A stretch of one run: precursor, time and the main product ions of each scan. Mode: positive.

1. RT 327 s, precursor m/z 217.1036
112.0272, 0.11
135.0027, 0.08
151.9400, 0.07
168.9640, 0.06
174.9625, 0.09
194.9847, 0.11
203.8831, 0.12
210.9813, 0.07
217.1018, 1.00

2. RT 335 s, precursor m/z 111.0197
87.0014, 0.38
88.0042, 0.95
90.0099, 0.25
95.9842, 0.24
96.0050, 0.67
97.0106, 0.98
99.0120, 0.59
100.9869, 0.10
105.9960, 0.25
106.0141, 1.00
106.8894, 0.12
108.0173, 0.66
109.0166, 0.77

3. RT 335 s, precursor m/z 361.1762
81.0314, 0.06
95.0493, 0.09
124.9384, 0.05
146.9323, 0.08
147.1164, 0.08
160.9838, 0.06
163.0715, 0.06
220.0027, 0.06
241.1839, 0.08
264.9749, 0.07
272.9377, 0.06
277.0425, 0.07
280.8773, 0.07
290.9722, 0.09
314.0192, 0.08
321.9208, 0.06
327.2557, 0.07
335.8449, 0.07
340.9887, 0.06
344.8170, 0.11
359.2225, 0.06
361.1762, 1.00

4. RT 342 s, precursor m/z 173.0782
113.9629, 0.09
127.0748, 0.07
130.9683, 0.05
131.9309, 0.09
131.9941, 0.06
149.9402, 0.25
159.0915, 0.10
167.9543, 0.05
167.9728, 0.09
173.0785, 1.00

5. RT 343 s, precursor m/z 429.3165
85.1019, 0.08
137.0914, 0.09
209.0402, 0.05
234.8583, 0.05
265.1343, 0.04
272.1631, 0.04
317.8739, 0.04
331.2188, 0.05
335.1047, 0.05
338.0607, 0.06
348.0676, 0.06
366.9789, 0.04
372.1421, 0.11
386.3557, 0.05
387.8863, 0.06
425.3553, 0.05
427.3381, 0.04
427.3695, 0.04
429.3205, 1.00

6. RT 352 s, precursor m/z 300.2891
80.9431, 0.10
109.1009, 0.19
133.0624, 0.09
135.0921, 0.08
137.0606, 0.06
137.1340, 0.09
150.1364, 0.08
155.1379, 0.07
159.0042, 0.07
183.1691, 0.06
198.9020, 0.05
223.1255, 0.09
224.9933, 0.06
225.8946, 0.06
230.8647, 0.05
248.1260, 0.09
254.2570, 0.09
257.9143, 0.05
271.0050, 0.07
292.9109, 0.07
297.1930, 0.06
300.2924, 1.00

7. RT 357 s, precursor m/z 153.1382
94.8987, 0.07
117.9552, 0.08
127.0824, 0.13
133.9302, 0.11
140.9288, 0.09
153.1395, 1.00

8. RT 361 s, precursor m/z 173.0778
87.0499, 0.09
110.9753, 0.06
131.9449, 0.07
132.0002, 0.07
132.9590, 0.06
135.0956, 0.07
137.9598, 0.07
148.9740, 0.07
149.9377, 0.23
150.9391, 0.06
151.9482, 0.06
154.9626, 0.04
155.9582, 0.05
155.9741, 0.12
156.0655, 0.06
156.9734, 0.08
159.9526, 0.06
167.9723, 0.06
169.9457, 0.08
173.0790, 1.00

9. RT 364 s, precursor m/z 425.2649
87.0401, 0.05
93.0682, 0.05
144.0931, 0.04
158.9220, 0.04
191.0707, 0.04
233.9005, 0.05
253.9480, 0.04
254.9127, 0.06
280.2619, 0.05
314.9629, 0.05
325.2560, 0.04
340.7874, 0.04
367.1891, 0.04
367.2868, 0.05
368.1849, 0.06
369.2833, 0.04
381.8020, 0.06
385.8563, 0.05
400.8311, 0.05
422.7612, 0.14
423.3366, 0.06
425.2648, 1.00

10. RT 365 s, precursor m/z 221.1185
77.0367, 0.07
79.0560, 0.05
81.0696, 0.08
109.1031, 0.07
119.0875, 0.09
129.0712, 0.08
130.9710, 0.06
130.9998, 0.08
135.0406, 0.09
141.0608, 0.10
141.9638, 0.09
149.0114, 0.39
150.0928, 0.08
152.0593, 0.11
167.0007, 0.06
167.0235, 0.22
173.0978, 0.06
175.0902, 0.14
177.0251, 0.08
198.7802, 0.11
202.1002, 0.11
221.1182, 1.00

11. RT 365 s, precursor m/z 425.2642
85.0284, 0.06
149.0112, 0.02
157.0145, 0.02
187.0277, 0.02
233.0871, 0.02
261.1088, 0.03
275.0385, 0.02
307.0977, 0.03
309.8533, 0.02
310.9382, 0.03
320.1717, 0.02
327.7995, 0.03
339.2019, 0.02
340.8902, 0.03
344.7182, 0.02
377.8686, 0.02
381.8823, 0.04
387.1986, 0.02
422.2661, 0.04
422.7578, 0.15
423.2466, 0.05
425.2658, 1.00

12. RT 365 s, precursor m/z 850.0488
277.9322, 0.09
339.9851, 0.09
350.9759, 0.09
378.2046, 0.09
414.2926, 0.08
421.1822, 0.11
426.2830, 0.09
488.8175, 0.08
543.9546, 0.16
635.9703, 0.08
650.7767, 0.08
672.7210, 0.08
707.0180, 0.08
723.6380, 0.14
765.2565, 0.09
778.7362, 0.11
790.9488, 0.10
807.5320, 0.09
807.9973, 1.00
809.0142, 0.09
809.9952, 0.09
816.1697, 0.09

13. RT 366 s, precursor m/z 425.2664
149.0112, 0.04
203.1310, 0.09
211.9393, 0.05
226.0249, 0.05
239.1761, 0.09
261.1075, 0.05
267.1473, 0.05
278.0636, 0.07
280.0287, 0.06
291.9619, 0.06
298.8863, 0.06
310.7964, 0.08
345.8098, 0.05
358.2659, 0.04
362.0258, 0.06
385.7339, 0.05
388.3191, 0.05
407.3318, 0.06
409.0398, 0.06
413.9412, 0.07
423.2702, 0.05
425.2646, 1.00

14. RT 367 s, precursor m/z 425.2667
85.0275, 0.14
97.1029, 0.09
131.9713, 0.10
207.1325, 0.07
211.8701, 0.09
217.9146, 0.11
222.2398, 0.10
265.9419, 0.08
267.9570, 0.10
281.3398, 0.08
292.0585, 0.07
293.2273, 0.07
300.9432, 0.09
305.0818, 0.09
311.8035, 0.10
357.2367, 0.07
367.2094, 0.16
391.1964, 0.07
397.0862, 0.12
400.8687, 0.09
423.3766, 0.08
425.2676, 1.00

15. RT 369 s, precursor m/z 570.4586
89.0570, 0.12
133.0854, 0.42
179.1149, 0.12
181.0843, 0.13
184.0682, 0.11
192.1900, 0.14
222.1394, 0.11
285.9706, 0.11
313.3418, 0.14
327.1943, 0.14
333.8919, 0.11
363.0880, 0.12
371.2254, 0.74
372.2434, 0.17
440.8249, 0.14
455.2890, 0.13
505.0992, 0.11
541.0100, 0.13
547.8611, 0.12
553.4263, 0.17
568.3763, 0.36
570.4590, 1.00

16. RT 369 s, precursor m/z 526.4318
89.0592, 0.61
92.0688, 0.10
99.1147, 0.12
133.0851, 0.20
184.0738, 0.24
226.8977, 0.10
265.0576, 0.12
327.1986, 0.62
328.2053, 0.09
329.2017, 0.08
336.9628, 0.09
373.2230, 0.17
396.1302, 0.09
397.7331, 0.10
411.0077, 0.16
447.2124, 0.10
463.2191, 0.10
490.9485, 0.13
509.3991, 0.19
511.3598, 0.09
511.4129, 0.11
526.4316, 1.00

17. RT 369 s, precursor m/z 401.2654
135.9675, 0.11
229.1383, 0.06
241.0509, 0.07
275.8840, 0.08
276.9454, 0.07
282.1573, 0.08
311.8448, 0.09
322.9102, 0.08
331.8160, 0.08
335.8983, 0.05
343.1916, 0.06
344.9798, 0.07
346.1562, 0.09
355.9486, 0.09
373.2002, 0.10
384.9016, 0.07
388.0359, 0.17
388.1674, 0.05
393.0457, 0.09
399.2030, 0.06
399.2630, 0.09
401.2685, 1.00

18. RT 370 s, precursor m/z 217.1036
107.9947, 0.06
123.0807, 0.04
133.9299, 0.12
164.9818, 0.05
170.0453, 0.07
192.1055, 0.09
194.0377, 0.06
195.9654, 0.05
204.9385, 0.07
210.9808, 0.10
217.1047, 1.00

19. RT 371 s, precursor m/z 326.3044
97.0293, 0.10
104.1066, 0.05
121.1024, 0.06
142.9447, 0.07
177.9529, 0.09
182.9707, 0.07
230.8754, 0.06
230.9751, 0.07
261.9060, 0.09
303.9358, 0.07
309.2766, 0.14
324.0726, 0.06
326.3066, 1.00

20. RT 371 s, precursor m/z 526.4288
89.0637, 0.11
115.0731, 0.09
133.0823, 0.13
134.0845, 0.09
151.0916, 0.07
218.1059, 0.10
252.0117, 0.08
264.2716, 0.09
287.1248, 0.10
324.0831, 0.08
327.1980, 0.43
329.2288, 0.08
343.1961, 0.10
385.2759, 0.09
391.2085, 0.09
401.2652, 0.17
439.9892, 0.08
460.6872, 0.08
467.3362, 0.08
509.4044, 0.23
524.3682, 0.10
526.4300, 1.00

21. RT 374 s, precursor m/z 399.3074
128.0578, 0.06
135.0016, 0.05
169.1168, 0.06
172.9662, 0.06
179.0730, 0.07
181.0307, 0.04
208.0217, 0.04
253.1913, 0.05
259.9784, 0.04
294.8662, 0.06
301.2469, 0.08
308.2602, 0.05
326.8349, 0.08
327.7694, 0.05
339.2240, 0.04
341.2846, 0.04
346.8431, 0.04
360.0116, 0.06
378.1196, 0.06
381.3107, 0.06
395.3190, 0.04
399.3037, 1.00

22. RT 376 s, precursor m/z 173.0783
90.9026, 0.14
141.0841, 0.13
145.0784, 0.06
148.9754, 0.11
150.9681, 0.07
153.9619, 0.11
155.1051, 0.04
155.9513, 0.04
165.0032, 0.10
173.0781, 1.00

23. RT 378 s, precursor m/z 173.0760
105.0685, 0.08
109.9659, 0.08
126.9241, 0.07
131.9300, 0.06
133.9296, 0.06
149.9403, 0.19
150.9432, 0.06
151.9435, 0.07
167.9665, 0.07
168.0629, 0.11
169.9458, 0.13
173.0748, 1.00

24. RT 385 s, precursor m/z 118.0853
117.6804, 0.06
117.9368, 0.04
117.9586, 0.15
118.0860, 1.00
118.2826, 0.02
118.2970, 0.02

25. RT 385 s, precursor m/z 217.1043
115.9676, 0.15
130.9634, 0.08
133.9687, 0.11
169.0992, 0.05
175.9553, 0.09
192.9653, 0.07
217.1042, 1.00

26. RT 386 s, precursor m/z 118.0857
76.9319, 0.05
118.0845, 1.00

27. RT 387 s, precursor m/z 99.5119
87.0041, 1.00
88.0031, 0.48
92.9444, 0.59
96.0044, 0.45
97.0082, 0.79
98.0063, 0.35

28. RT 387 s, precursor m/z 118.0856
116.9707, 0.19
117.0732, 0.07
117.9593, 0.25
117.9782, 0.08
118.0841, 1.00

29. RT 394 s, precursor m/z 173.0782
125.9619, 0.12
149.9418, 0.11
149.9622, 0.16
154.9606, 0.07
155.9741, 0.09
173.0760, 1.00

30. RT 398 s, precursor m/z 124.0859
80.0434, 0.09
115.9601, 0.10
124.0837, 1.00

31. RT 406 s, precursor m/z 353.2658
83.0851, 0.05
130.9666, 0.05
132.9882, 0.07
137.0238, 0.06
213.0766, 0.06
217.0318, 0.07
217.9423, 0.04
225.7913, 0.07
227.0697, 0.05
230.1416, 0.04
271.2461, 0.05
313.1487, 0.09
331.1536, 0.05
331.2170, 0.09
331.2966, 0.08
334.2627, 0.04
350.2659, 0.07
351.1357, 0.05
351.1650, 0.06
351.2480, 0.05
351.7584, 0.07
353.2626, 1.00

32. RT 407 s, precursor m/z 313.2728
81.0678, 0.09
83.0827, 0.07
116.9815, 0.08
209.0205, 0.06
214.1122, 0.09
237.2184, 0.11
239.2386, 0.09
257.2480, 0.08
268.2245, 0.07
271.2842, 0.09
275.0895, 0.11
276.8991, 0.08
279.1588, 0.10
288.1204, 0.07
292.6769, 0.09
294.1054, 0.06
309.1303, 0.08
311.1199, 0.09
311.1843, 0.07
311.2175, 0.25
311.2916, 0.09
313.2687, 1.00

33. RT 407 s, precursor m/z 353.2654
85.1004, 0.03
103.0528, 0.02
111.1188, 0.03
112.0269, 0.04
123.0434, 0.03
151.0522, 0.04
154.9868, 0.02
201.1678, 0.03
208.9952, 0.03
223.1014, 0.03
226.0604, 0.02
239.2424, 0.03
242.1051, 0.02
257.9209, 0.02
301.0572, 0.03
311.1790, 0.04
331.3036, 0.09
332.2993, 0.03
349.3159, 0.02
351.2310, 0.02
351.2615, 0.03
353.2639, 1.00

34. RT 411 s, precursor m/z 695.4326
367.1428, 0.04
367.1927, 1.00
368.1970, 0.27
385.2041, 0.14

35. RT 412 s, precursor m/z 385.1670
140.9843, 0.22
142.9998, 0.21
175.0284, 0.18
176.9873, 0.21
179.0010, 0.28
186.9906, 0.21
189.0031, 0.42
190.9992, 0.43
199.0031, 0.35
205.0164, 0.20
205.0532, 0.18
217.0175, 0.23
233.0186, 0.20
251.0583, 0.20
260.0437, 0.20
272.1072, 0.26
277.0699, 0.25
283.1085, 0.25
285.1122, 0.22
297.1228, 0.21
383.1625, 1.00
385.1681, 0.96

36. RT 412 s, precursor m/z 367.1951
87.0420, 0.06
93.0610, 0.04
100.0480, 0.04
107.1086, 0.06
123.0367, 0.05
133.1010, 0.09
155.0303, 0.04
159.1147, 0.06
187.1502, 0.04
214.0702, 0.03
227.0587, 0.05
228.0682, 0.04
237.0715, 0.05
249.0871, 0.04
267.1043, 0.05
295.1271, 0.04
301.0619, 0.04
309.1023, 0.04
329.2440, 0.07
330.2488, 0.07
365.1285, 0.11
367.1940, 1.00

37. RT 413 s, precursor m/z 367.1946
95.0856, 0.08
119.0724, 0.06
152.0135, 0.07
161.1328, 0.10
169.0559, 0.06
170.9055, 0.05
173.0503, 0.07
173.1202, 0.08
206.0484, 0.08
209.0458, 0.06
215.0585, 0.06
227.0335, 0.06
229.1289, 0.09
239.0937, 0.06
308.1621, 0.06
309.1729, 0.06
321.0530, 0.07
327.1815, 0.07
330.3066, 0.09
339.6697, 0.07
365.1467, 0.11
367.1901, 1.00

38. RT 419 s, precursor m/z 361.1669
140.9915, 0.17
163.9847, 0.17
166.9958, 0.26
167.0363, 0.26
168.0190, 0.15
177.0215, 0.15
178.9958, 0.15
180.0170, 0.15
181.0283, 0.25
185.0107, 0.18
189.0019, 0.26
207.0672, 0.15
225.0183, 0.21
229.0422, 0.25
231.0349, 0.24
235.0222, 0.37
235.0984, 0.19
239.0482, 0.22
251.0411, 0.19
253.0365, 0.19
359.1667, 0.43
361.1662, 1.00

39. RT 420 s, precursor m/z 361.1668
110.9725, 0.18
131.0023, 0.20
140.9833, 0.28
155.0057, 0.19
157.0159, 0.29
166.9932, 0.18
169.0102, 0.54
171.0323, 0.19
174.9870, 0.20
189.0047, 0.33
199.0240, 0.38
201.0024, 0.18
203.0188, 0.21
211.0273, 0.31
215.0214, 0.19
223.0241, 0.23
229.0355, 0.25
241.0302, 0.18
263.0631, 0.34
333.1632, 0.23
359.1703, 0.60
361.1642, 1.00

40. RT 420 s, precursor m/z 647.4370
343.1922, 1.00
344.2012, 0.19
361.2021, 0.50
362.2063, 0.06
647.4317, 0.04

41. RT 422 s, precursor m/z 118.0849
76.9358, 0.09
94.9394, 0.05
95.9514, 0.06
118.0856, 1.00

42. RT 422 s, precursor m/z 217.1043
80.0605, 0.09
90.0423, 0.16
95.0839, 0.16
133.9284, 0.22
133.9632, 0.16
148.1166, 0.12
151.9774, 0.11
169.9866, 0.10
173.9595, 0.09
193.0060, 0.11
198.2534, 0.11
199.0168, 0.11
217.1067, 1.00

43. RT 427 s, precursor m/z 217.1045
97.1007, 0.10
112.9899, 0.15
133.9319, 0.08
134.9363, 0.12
151.9424, 0.16
165.1661, 0.09
167.0191, 0.21
169.9529, 0.11
174.9632, 0.09
181.1577, 0.07
192.9770, 0.21
210.9184, 0.06
211.0083, 0.10
217.1072, 1.00

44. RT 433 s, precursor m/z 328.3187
116.9642, 0.05
119.0888, 0.06
120.0678, 0.07
131.0813, 0.09
132.9857, 0.06
139.1092, 0.08
147.1151, 0.11
163.0683, 0.06
207.1229, 0.05
208.1238, 0.06
229.1945, 0.07
245.8665, 0.08
255.1182, 0.08
258.8883, 0.06
263.8865, 0.05
275.2099, 0.10
281.9004, 0.15
318.6659, 0.07
321.9440, 0.06
326.3546, 0.09
326.3773, 0.11
328.3222, 1.00

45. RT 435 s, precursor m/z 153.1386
98.0600, 0.08
110.0582, 0.08
135.0412, 0.13
135.0894, 0.07
137.0585, 0.08
149.0016, 0.09
153.1361, 1.00

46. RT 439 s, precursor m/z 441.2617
151.1076, 0.08
157.0761, 0.14
198.9943, 0.10
209.1167, 0.07
239.8284, 0.09
267.1920, 0.05
276.0552, 0.11
277.9893, 0.08
294.9504, 0.09
309.1336, 0.08
323.2416, 0.09
371.8097, 0.06
374.2359, 0.08
415.7777, 0.10
416.9884, 0.08
417.9852, 0.08
439.1934, 0.25
441.2571, 1.00

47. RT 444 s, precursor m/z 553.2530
87.0351, 0.04
117.9547, 0.06
119.9595, 0.04
200.9742, 0.04
221.1315, 0.04
222.9957, 0.05
284.9544, 0.04
357.1469, 0.03
361.7642, 0.04
382.8161, 0.04
385.7497, 0.04
399.2224, 0.04
430.7159, 0.05
445.8195, 0.03
493.0337, 0.03
519.0009, 0.03
527.9944, 0.06
529.9741, 0.03
536.9976, 0.13
537.9927, 0.06
541.8327, 0.04
553.2573, 1.00

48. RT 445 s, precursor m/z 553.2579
94.9426, 0.05
117.9617, 0.05
119.0843, 0.04
119.9540, 0.04
133.9728, 0.04
185.1310, 0.04
200.1318, 0.04
312.1670, 0.04
348.8760, 0.04
384.8436, 0.04
385.7165, 0.04
419.1878, 0.04
420.1996, 0.04
456.2690, 0.04
479.1813, 0.04
527.9966, 0.12
528.4781, 0.04
533.2819, 0.06
537.4938, 0.05
539.4853, 0.04
540.5027, 0.06
553.2551, 1.00

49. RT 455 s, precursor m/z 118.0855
116.9734, 0.06
117.0111, 0.09
117.0694, 0.08
117.9606, 0.13
118.0857, 1.00
118.1257, 0.11

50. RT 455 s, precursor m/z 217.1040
133.9142, 0.15
133.9733, 0.05
148.0914, 0.12
150.9653, 0.16
177.9564, 0.14
203.2032, 0.10
203.8796, 0.17
204.0517, 0.17
204.1200, 0.16
215.0815, 0.13
217.1057, 1.00

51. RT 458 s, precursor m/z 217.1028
133.9290, 0.08
169.9492, 0.08
176.9554, 0.06
195.9577, 0.11
210.9205, 0.09
214.1431, 0.08
217.1015, 1.00

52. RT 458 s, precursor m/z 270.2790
135.0040, 0.06
154.0191, 0.09
197.0237, 0.07
202.1356, 0.10
270.2806, 1.00

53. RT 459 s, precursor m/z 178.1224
91.0515, 0.09
101.0922, 0.10
118.9423, 0.08
119.0452, 0.10
135.9252, 0.10
155.9731, 0.08
178.1200, 1.00

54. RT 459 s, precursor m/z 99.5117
80.0078, 0.52
87.0045, 0.59
88.0031, 0.50
96.0080, 0.41
97.0098, 1.00

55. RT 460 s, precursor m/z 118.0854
74.9373, 0.09
118.0849, 1.00

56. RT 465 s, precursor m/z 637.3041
132.0923, 0.02
198.0724, 0.02
238.9793, 0.02
239.0493, 0.02
252.8587, 0.02
303.8245, 0.02
331.2146, 0.02
337.0217, 0.15
365.2993, 0.02
366.2603, 0.02
393.0842, 0.08
394.0849, 0.02
438.2468, 0.02
469.1164, 0.02
489.2747, 0.02
489.9335, 0.02
525.1801, 0.09
526.1863, 0.06
547.7635, 0.02
581.2430, 0.29
582.2360, 0.07
637.3050, 1.00

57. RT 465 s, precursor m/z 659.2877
80.9467, 0.09
136.0595, 0.09
171.1043, 0.09
209.1167, 0.10
275.0883, 0.11
275.1365, 0.10
277.0096, 0.09
292.0969, 0.09
301.1357, 0.09
335.1400, 0.12
336.2126, 0.11
348.1939, 0.13
352.9378, 0.10
360.9496, 0.11
416.1368, 0.09
478.7928, 0.11
543.8248, 0.12
591.3895, 0.11
637.9991, 0.09
639.3217, 0.10
657.4993, 0.09
659.2939, 1.00

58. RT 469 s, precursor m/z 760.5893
86.0975, 0.05
184.0733, 1.00
185.0777, 0.07
577.5138, 0.05
758.5763, 0.06
760.5859, 0.47

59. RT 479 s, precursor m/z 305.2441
126.0191, 0.15
131.9298, 0.10
175.9224, 0.10
212.0659, 0.10
212.8540, 0.07
213.9292, 0.07
224.9025, 0.07
265.1066, 0.11
285.1955, 0.05
298.9049, 0.09
303.1310, 0.08
305.2461, 1.00

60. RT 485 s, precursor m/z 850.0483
184.0756, 0.29
184.9844, 0.10
236.9590, 0.09
238.1412, 0.08
315.0730, 0.14
341.7105, 0.08
381.2924, 0.09
387.7313, 0.09
388.7303, 0.09
388.9791, 0.08
409.3534, 0.11
424.8707, 0.09
462.0057, 0.11
520.5311, 0.11
588.8463, 0.09
675.9822, 0.12
807.8721, 0.10
808.0013, 1.00
808.9922, 0.09
836.6636, 0.10
847.9872, 0.11
850.0434, 0.38

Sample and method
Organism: Mus musculus
MS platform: maXis
This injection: health: autism spectrum disorder model
Data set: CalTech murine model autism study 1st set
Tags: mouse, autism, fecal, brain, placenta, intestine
